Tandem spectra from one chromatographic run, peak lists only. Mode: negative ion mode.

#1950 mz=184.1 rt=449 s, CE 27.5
strong (>30%): 89.0 139.1 165.0
medium (5-30%): 68.9 93.2 97.0 98.8 101.0 108.9 110.8 123.1 137.0 139.9 141.0 153.1 154.0 155.1 160.8 166.0 167.1
weak (<5%): 57.1 71.2 73.0 87.0 111.8 114.0 124.1

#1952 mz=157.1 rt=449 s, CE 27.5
strong (>30%): 157.0
medium (5-30%): 113.0
weak (<5%): 95.1 97.0 112.2 114.1 127.2 128.0 129.2 139.0

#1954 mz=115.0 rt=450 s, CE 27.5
strong (>30%): 114.9
weak (<5%): 70.9 97.0

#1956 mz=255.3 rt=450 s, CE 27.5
strong (>30%): 233.7 236.7 246.3 255.1
medium (5-30%): 144.9 153.1 193.0 194.2 211.1 226.7 227.5 237.7 242.9 245.3
weak (<5%): 96.8 99.0 125.1 135.0 141.1 157.0 210.0 212.0 214.9 232.9

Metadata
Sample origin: Rattus norvegicus
Mass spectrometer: Thermo Q Exactive Orbitrap
Preparation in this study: Brain hemisphere flash frozen in liquid nitrogen; reversed phase ACE Excel 2 C18-PFP column (100 x 2.1 mm, 2 um); Thermo Q Exactive Orbitrap, positive and negative modes.
Method: negative mode, reversed phase C18-PFP
Material: brain tissue
Run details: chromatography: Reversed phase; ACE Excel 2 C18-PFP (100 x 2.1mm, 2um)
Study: Cocaine administration and withdrawal
Accession: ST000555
